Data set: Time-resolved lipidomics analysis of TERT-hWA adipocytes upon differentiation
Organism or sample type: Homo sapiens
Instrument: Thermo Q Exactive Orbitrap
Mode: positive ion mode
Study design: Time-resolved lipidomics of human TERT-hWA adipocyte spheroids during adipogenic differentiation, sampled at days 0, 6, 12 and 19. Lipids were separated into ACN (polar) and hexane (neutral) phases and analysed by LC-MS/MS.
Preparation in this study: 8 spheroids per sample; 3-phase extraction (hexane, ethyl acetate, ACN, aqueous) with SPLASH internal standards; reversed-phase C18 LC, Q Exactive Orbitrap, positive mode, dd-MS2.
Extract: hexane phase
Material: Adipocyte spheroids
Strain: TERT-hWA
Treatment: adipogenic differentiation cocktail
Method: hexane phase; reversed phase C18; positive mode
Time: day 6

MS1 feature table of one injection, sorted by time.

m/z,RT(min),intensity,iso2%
578.8049,33.03,2.7e4,-
686.8271,33.03,2.7e4,-
448.8276,33.03,2.4e4,-
702.8058,33.03,2.3e4,-
770.7925,33.03,2.2e4,-
516.8156,33.03,2.0e4,-
646.7939,33.03,1.9e4,-
714.7810,33.03,1.6e4,-
838.7792,33.03,1.5e4,-
398.8919,33.03,1.4e4,-
302.8920,33.03,8.9e3,-
492.8859,33.07,8.1e4,-
482.8655,33.07,4.2e4,-
316.8702,33.07,3.4e4,-
510.8166,33.07,3.4e4,-
634.8189,33.07,3.1e4,-
426.8436,33.07,2.6e4,-
312.8521,33.07,1.8e4,-
606.8670,33.07,1.8e4,-
582.8037,33.07,1.6e4,-
650.7914,33.07,1.4e4,-
624.7953,33.07,1.4e4,-
708.7622,33.07,1.2e4,-
330.9039,33.07,1.1e4,-
458.8027,33.07,9.7e3,-
285.8913,33.07,9.7e3,-
522.9017,33.07,9.7e3,-
374.8404,33.12,6.4e4,-
346.8896,33.12,6.0e4,15
442.8285,33.12,5.1e4,-
414.8783,33.12,4.6e4,-
566.8309,33.12,4.5e4,-
538.8792,33.12,2.4e4,-
640.7768,33.12,1.4e4,-
680.8108,33.12,1.3e4,-
674.8537,33.12,1.3e4,-
432.8003,33.12,1.3e4,-
516.7732,33.12,1.2e4,-
386.9261,33.12,1.1e4,-
360.8518,33.12,1.0e4,-
454.9139,33.12,1.0e4,-
356.1932,33.12,8.5e3,-
454.7845,33.12,7.9e3,-
278.9018,33.16,6.1e4,-
470.8921,33.16,2.9e4,-
420.8344,33.16,2.0e4,-
612.8238,33.16,1.8e4,-
262.9164,33.16,1.3e4,-
280.8990,33.16,1.3e4,-
448.7852,33.16,1.1e4,-
317.8866,33.16,1.1e4,-
504.8423,33.16,1.0e4,-
308.8485,33.16,9.7e3,-
318.9385,33.16,9.4e3,-
618.7768,33.16,9.0e3,-
403.9044,33.16,8.7e3,-
596.8435,33.16,7.6e3,-
276.1450,33.16,7.6e3,-
696.7885,33.21,1.2e4,-
377.8416,33.21,9.9e3,-
404.8489,33.21,9.3e3,-
686.7664,33.21,8.8e3,-
352.8465,33.25,3.7e4,-
476.8486,33.25,2.5e4,-
283.8674,33.25,1.0e4,-
520.7729,33.25,1.0e4,-
510.7985,33.25,9.6e3,-
546.7540,33.25,8.4e3,-
351.8550,33.25,8.1e3,-
298.1872,33.25,7.8e3,-
274.2385,33.25,7.6e3,-
402.9036,33.30,3.6e4,-
270.9718,33.30,3.1e4,-
330.8637,33.30,2.8e4,-
482.8045,33.30,1.3e4,-
578.7448,33.30,1.3e4,-
644.7750,33.30,8.8e3,-
404.8080,33.30,7.4e3,-
374.2550,33.30,7.1e3,-
408.8611,33.34,1.8e4,-
634.7580,33.34,1.2e4,-
436.8549,33.34,1.1e4,-
394.9738,33.34,9.0e3,-
344.1462,33.34,7.8e3,-
400.9303,33.39,1.3e4,-
384.2967,33.39,8.2e3,-
472.7959,33.39,8.0e3,-
334.9158,33.44,3.1e4,-
300.0250,33.44,1.4e4,-
341.9785,33.44,1.1e4,-
280.9943,33.44,7.8e3,-
366.8086,33.44,7.7e3,-
329.3252,33.44,7.7e3,-
326.9865,33.48,1.7e4,-
258.9302,33.48,1.3e4,-
251.9408,33.48,1.1e4,-
420.9014,33.48,1.1e4,-
368.8662,33.48,1.1e4,-
313.9114,33.48,7.2e3,-
307.9549,33.53,1.5e4,-
606.8056,33.53,9.5e3,-
414.8173,33.53,8.7e3,-
538.8187,33.53,8.2e3,-
356.9482,33.53,6.6e3,-
302.2699,33.53,6.2e3,-
373.9691,33.57,9.7e3,-
464.8754,33.57,9.5e3,-
624.7317,33.57,9.1e3,-
268.1920,33.57,8.0e3,-
532.8626,33.57,7.8e3,-
389.1678,33.57,7.7e3,-
410.9513,33.62,1.0e4,-
554.7967,33.62,1.0e4,-
447.2839,33.62,7.2e3,-
381.8996,33.66,1.5e4,-
406.8993,33.66,1.0e4,-
254.1761,33.66,1.0e4,-
264.1814,33.66,9.9e3,-
394.8315,33.66,7.9e3,-
284.1715,33.66,7.3e3,-
396.8696,33.71,9.0e3,-
346.2599,33.71,8.9e3,-
609.3813,33.71,8.2e3,-
311.9739,33.71,8.0e3,-
365.8858,33.71,6.9e3,-
436.8784,33.76,1.5e4,-
622.7839,33.76,1.1e4,-
484.8952,33.76,9.4e3,-
341.9052,33.76,9.0e3,-
660.6851,33.76,7.4e3,-
366.8081,33.76,7.3e3,-
351.9870,33.76,7.3e3,-
353.0003,33.80,9.3e3,-
344.2078,33.80,8.1e3,-
328.2338,33.80,7.8e3,-
371.8658,33.80,7.7e3,-
343.2960,33.85,9.4e3,-
432.2393,33.85,7.7e3,-
587.8705,33.85,6.9e3,-
480.8521,33.89,1.2e4,-
616.8269,33.89,9.6e3,-
338.2334,33.89,8.3e3,-
584.7002,33.94,1.1e4,-
296.8748,33.94,9.1e3,-
384.8329,33.94,9.0e3,-
315.2731,33.94,8.3e3,-
436.9299,33.94,8.0e3,-
348.9203,33.98,1.1e4,-
463.8911,33.98,1.0e4,-
298.0641,33.98,9.2e3,-
557.3499,33.98,8.9e3,-
337.8908,34.03,1.0e4,-
404.3019,34.08,9.7e3,-
336.8121,34.08,8.3e3,-
404.2655,34.08,8.2e3,-
266.2333,34.08,7.3e3,-
390.2497,34.12,9.1e3,-
348.9333,34.17,1.2e4,-
341.8620,34.17,1.1e4,-
587.3677,34.17,9.8e3,-
690.7713,34.17,8.7e3,-
543.8438,34.17,8.2e3,-
346.2595,34.17,8.1e3,-
491.8124,34.21,1.1e4,-
496.7699,34.21,1.1e4,-
370.9159,34.26,1.2e4,-
271.1157,34.26,7.2e3,-
521.3285,34.30,1.1e4,-
313.9034,34.35,9.5e3,-
335.9163,34.35,9.1e3,-
391.9197,34.35,7.2e3,-
316.1759,34.40,9.0e3,-
380.2654,34.40,7.9e3,-
342.2282,34.40,7.8e3,-
317.1157,34.40,7.1e3,-
535.3366,34.44,1.0e4,-
455.8028,34.44,9.5e3,-
274.1418,34.44,8.4e3,-
286.1657,34.49,9.8e3,-
274.2380,34.49,7.8e3,-
296.8745,34.53,9.8e3,-
273.1088,34.53,9.6e3,-
387.8470,34.53,8.0e3,-
680.4822,34.53,8.0e3,-
624.7301,34.58,7.9e3,-
414.8070,34.62,1.2e4,-
282.1708,34.62,1.1e4,-
328.1512,34.62,9.8e3,-
336.1292,34.62,7.2e3,-
520.7722,34.67,9.8e3,-
408.9204,34.67,9.5e3,-
618.7726,34.67,9.1e3,-
